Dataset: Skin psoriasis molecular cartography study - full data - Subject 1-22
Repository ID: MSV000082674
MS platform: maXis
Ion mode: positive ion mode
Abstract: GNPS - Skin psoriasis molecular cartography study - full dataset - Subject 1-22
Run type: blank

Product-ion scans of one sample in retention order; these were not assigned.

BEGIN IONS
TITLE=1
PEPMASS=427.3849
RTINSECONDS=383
82.944 68
143.018 68
169.035 55
298.075 59
324.045 73
324.326 999
325.330 267
337.237 72
409.200 73
409.292 83
411.262 80
423.248 34
425.267 49
427.387 353
END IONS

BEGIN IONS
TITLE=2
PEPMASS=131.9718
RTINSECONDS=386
113.053 999
END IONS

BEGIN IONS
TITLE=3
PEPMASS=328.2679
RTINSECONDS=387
95.020 578
107.969 302
123.085 361
129.080 434
135.088 329
161.097 282
177.108 243
180.161 263
183.104 401
199.152 401
207.124 302
207.159 309
215.120 434
250.263 296
267.120 329
269.079 309
269.924 335
272.213 263
278.955 289
286.875 256
287.161 335
294.254 329
295.221 250
299.247 269
307.211 999
309.263 263
326.384 513
328.270 703
END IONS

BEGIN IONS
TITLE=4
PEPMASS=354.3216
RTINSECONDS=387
95.017 46
97.042 30
111.060 85
117.067 37
121.063 36
125.135 27
127.092 55
129.075 42
131.090 37
135.081 31
147.085 47
173.137 31
243.222 27
307.163 28
313.290 168
314.300 42
315.297 58
331.224 33
331.303 882
332.304 234
333.311 58
349.309 52
354.317 999
END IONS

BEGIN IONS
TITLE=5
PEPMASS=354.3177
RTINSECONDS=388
97.101 41
99.062 44
113.081 91
117.077 48
131.087 55
147.085 85
221.215 30
303.272 32
313.292 304
314.299 97
331.301 999
332.304 209
333.295 56
349.314 100
354.320 904
END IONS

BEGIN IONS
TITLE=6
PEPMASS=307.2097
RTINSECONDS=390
94.064 999
101.059 718
193.081 578
201.002 859
214.117 946
246.140 491
247.128 842
263.134 578
284.971 999
289.188 859
305.300 683
END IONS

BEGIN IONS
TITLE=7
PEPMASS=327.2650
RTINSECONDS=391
124.035 796
141.046 936
147.081 827
195.033 624
221.222 811
233.028 765
249.275 234
251.147 781
255.044 874
267.226 515
293.238 265
307.188 999
309.205 593
309.238 468
310.317 578
311.223 562
END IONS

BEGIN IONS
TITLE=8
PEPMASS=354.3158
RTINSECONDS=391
97.102 34
125.136 37
131.086 35
313.294 133
314.296 57
331.301 999
332.302 229
333.303 43
349.311 38
350.313 45
354.317 849
END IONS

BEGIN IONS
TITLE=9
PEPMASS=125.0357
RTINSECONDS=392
124.039 333
124.089 999
125.032 319
125.070 402
125.087 446
END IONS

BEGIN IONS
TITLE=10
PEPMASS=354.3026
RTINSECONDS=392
77.004 73
95.018 55
101.039 56
113.081 36
117.072 77
163.120 34
191.147 34
222.055 36
235.128 32
267.046 46
296.286 30
301.259 30
313.296 179
314.300 50
331.303 999
332.306 334
333.309 79
349.316 81
END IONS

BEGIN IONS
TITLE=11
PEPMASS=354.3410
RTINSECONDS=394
93.039 34
95.013 34
111.120 34
135.085 59
313.288 196
314.296 45
331.303 999
332.306 168
333.303 42
349.311 126
350.320 66
END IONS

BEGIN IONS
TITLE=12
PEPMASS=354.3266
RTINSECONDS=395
77.006 31
95.016 49
97.049 41
99.059 83
147.081 57
313.289 169
314.293 51
331.301 999
332.304 308
333.311 54
349.311 41
END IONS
